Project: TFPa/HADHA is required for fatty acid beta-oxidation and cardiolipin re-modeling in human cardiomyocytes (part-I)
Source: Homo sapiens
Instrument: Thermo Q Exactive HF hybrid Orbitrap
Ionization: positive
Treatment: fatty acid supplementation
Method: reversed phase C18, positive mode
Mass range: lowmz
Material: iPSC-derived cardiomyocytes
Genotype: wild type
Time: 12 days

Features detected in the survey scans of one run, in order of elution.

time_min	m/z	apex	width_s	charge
10.10	279.145	3.9e5	39	-
10.10	130.165	3.3e5	19	-
10.10	149.030	2.5e5	15	-
10.10	682.671	2.4e5	5	-
10.10	1027.851	1.9e5	5	-
10.11	214.105	3.7e5	6	-
10.11	214.070	3.0e5	11	-
10.11	214.954	1.8e5	5	-
10.11	339.236	1.7e5	2	-
10.14	853.849	4.4e5	5	1
10.14	821.742	3.5e5	5	-
10.14	579.293	3.3e5	4	1
10.14	825.693	2.0e5	2	-
10.14	429.240	1.9e5	3	-
10.14	158.154	1.8e5	12	-
10.14	199.180	1.7e5	3	-
10.14	691.419	1.7e5	3	-
10.14	277.910	1.6e5	6	-
10.15	130.164	3.0e5	22	-
10.15	371.240	2.1e5	3	-
10.15	211.193	9.6e5	45	1
10.15	381.283	9.3e5	99	1
10.15	834.755	3.2e5	5	1
10.15	860.770	2.4e5	6	-
10.15	279.173	2.3e5	11	-
10.15	218.920	1.7e5	11	-
10.16	353.252	2.6e5	11	-
10.16	435.322	2.3e5	12	1
10.16	301.194	2.0e5	6	-
10.17	214.101	9.5e5	6	-
10.17	214.109	2.7e5	4	-
10.18	945.729	3.8e5	10	-
10.18	716.634	2.2e5	3	1
10.18	1032.894	2.1e5	2	1
10.18	861.774	1.9e5	5	-
10.18	966.843	1.7e5	3	-
10.19	158.030	2.0e5	15	-
10.20	1034.909	4.6e5	5	1
10.20	151.027	2.8e5	5	-
10.20	1018.879	2.1e5	4	-
10.20	214.102	8.5e5	3	-
10.20	971.745	2.9e5	4	1
10.20	932.766	2.8e5	5	-
10.20	1019.882	2.3e5	3	-
10.21	1020.895	7.8e5	5	1
10.21	886.784	2.3e5	5	1
10.21	1006.879	2.0e5	4	1
10.23	304.213	3.0e5	7	-
10.23	876.782	2.2e5	2	-
10.23	987.715	1.6e5	7	-
10.23	956.861	9.8e5	5	1
10.23	893.699	3.2e5	6	1
10.23	218.189	2.9e5	4	-
10.24	942.848	1.9e6	4	1
10.24	982.879	1.5e6	5	1
10.24	953.828	1.1e6	8	-
10.24	954.844	6.1e5	5	1
10.24	919.715	5.3e5	5	1
10.24	224.692	4.7e5	5	-
10.24	928.823	4.7e5	6	1
10.24	980.863	3.9e5	5	-
10.24	940.831	3.2e5	4	1
10.24	961.699	3.0e5	3	1
10.24	224.699	2.9e5	5	-
10.24	224.943	2.7e5	4	-
10.24	218.195	2.1e5	3	-
10.24	914.814	2.0e5	5	-
10.24	935.683	1.9e5	3	-
10.24	1026.849	1.9e5	4	-
10.24	502.316	1.7e5	4	-
10.24	218.440	1.6e5	4	-
10.25	214.080	1.1e6	15	-
10.25	214.074	4.7e5	15	-
10.25	1010.901	3.2e5	6	-
10.25	214.031	2.2e5	11	-
10.26	214.102	9.3e5	4	-
10.26	219.047	6.5e5	183	-
10.26	946.734	2.8e5	5	-
10.26	214.109	2.4e5	4	-
10.28	994.880	1.5e6	9	1
10.28	801.694	1.2e6	3	1
10.28	1008.895	8.4e5	11	1
10.28	866.817	7.4e5	4	1
10.28	671.574	6.7e5	3	1
10.28	881.836	4.2e5	3	-
10.28	880.831	4.1e5	3	-
10.28	195.123	3.0e5	4	-
10.28	231.196	2.7e5	9	-
10.28	980.861	2.6e5	2	1
10.28	663.453	2.1e5	5	-
10.28	231.203	1.8e5	3	-
10.29	893.836	9.5e5	5	-
10.29	981.787	6.7e5	4	1
10.29	979.843	2.9e5	4	-
10.29	480.395	2.8e5	2	-
10.29	879.817	2.1e5	8	-
10.29	419.315	2.0e5	3	-
10.29	146.063	1.8e5	11	-
10.29	523.473	1.7e5	2	-
10.30	880.777	2.8e5	3	-
10.31	828.713	1.7e6	4	1
10.31	1046.910	1.7e5	2	-
10.32	214.102	8.2e5	3	-
10.32	892.832	1.6e6	5	-
10.32	906.847	8.7e5	5	1
10.32	906.791	4.1e5	3	1
10.32	894.838	3.2e5	5	-
10.32	196.144	1.8e5	3	-
10.32	205.685	1.8e5	5	-
10.32	371.315	1.6e5	4	-
10.33	825.765	6.9e5	5	-
10.33	869.699	6.4e5	5	-
10.33	934.870	5.3e5	5	-
10.33	911.683	4.4e5	3	1
10.33	693.637	3.2e5	4	-
10.33	696.686	2.2e5	5	-
10.33	871.703	2.1e5	3	-
10.33	912.802	1.9e5	2	-
10.33	549.488	1.7e5	3	-
10.34	891.819	2.8e5	5	-
10.34	130.164	2.5e5	7	-
10.34	772.681	2.3e5	3	-
10.34	214.954	1.9e5	3	-
10.34	217.967	1.8e5	3	-
10.35	149.019	4.0e5	5	-
10.35	939.701	2.2e5	5	-
10.37	933.866	1.8e6	5	-
10.37	212.189	1.1e6	5	2
10.37	212.195	6.8e5	5	2
10.37	575.504	6.6e5	3	-
10.37	916.833	6.5e5	3	1
10.37	212.439	6.0e5	4	-
10.37	890.815	4.3e5	5	-
10.37	551.504	4.1e5	4	-
10.37	212.446	3.7e5	5	-
10.37	577.520	3.3e5	5	-
10.37	870.702	3.1e5	5	-
10.37	198.177	3.0e5	4	-
10.37	214.109	2.9e5	5	-
10.37	889.797	2.2e5	4	-
10.37	961.892	1.8e5	3	-
10.38	218.692	1.5e6	4	2
10.38	930.848	1.1e6	5	-
10.38	904.824	1.1e6	6	1
10.38	218.943	8.9e5	4	-
10.38	218.699	8.5e5	4	-
10.38	895.715	6.8e5	7	-
10.38	692.634	6.7e5	5	-
10.38	218.950	5.2e5	4	-
10.38	937.700	4.0e5	6	-
10.38	480.396	2.7e5	3	-
10.38	304.208	4.4e5	5	-
10.40	225.196	8.5e5	5	2
10.40	960.885	7.4e5	6	-
10.40	931.850	6.3e5	6	-
10.40	225.447	5.0e5	5	-
10.40	896.719	4.5e5	5	1
10.40	938.701	3.2e5	7	-
10.40	915.813	2.5e5	3	-
10.40	1007.802	2.3e5	7	-
10.40	853.848	2.2e5	3	1
10.41	955.774	5.2e5	5	-
10.41	225.203	4.4e5	6	-
10.41	601.519	3.4e5	5	-
10.41	225.454	3.0e5	5	-
10.41	214.101	9.8e5	3	-
10.41	956.863	6.8e5	9	1
10.41	170.096	3.0e5	4	-
10.42	984.895	1.8e6	8	1
10.42	921.729	6.1e5	7	1
10.42	160.023	4.9e5	32	-
10.42	942.845	3.7e5	8	1
10.43	216.095	7.1e5	2	-
10.43	226.217	2.3e5	4	-
10.43	217.967	1.8e5	3	-
10.43	754.727	1.7e5	5	-
10.43	964.719	3.3e5	4	1
10.43	956.775	3.1e5	6	-
10.44	142.004	2.8e5	10	-
10.45	369.351	1.8e6	6	-
10.45	718.650	1.7e6	4	1
10.45	882.791	3.9e5	4	-
10.45	1028.863	3.8e5	4	-
10.45	772.682	3.5e5	4	1
10.45	856.776	2.9e5	5	-
10.45	780.744	2.7e5	3	1
10.45	908.807	2.5e5	5	1
10.46	750.558	2.2e5	5	-
10.46	146.154	1.9e5	2	-
10.47	370.355	5.6e5	5	-
10.47	963.715	4.3e5	6	-
10.47	279.141	3.8e5	17	-
10.47	269.226	2.9e5	3	-
10.47	1029.866	2.5e5	6	1
10.47	723.606	2.0e5	3	-
10.48	210.084	2.1e5	3	-
10.48	982.792	5.1e5	5	-
10.48	210.058	2.3e5	5	-
10.48	1060.925	1.9e5	2	-
10.48	192.073	1.9e5	5	-
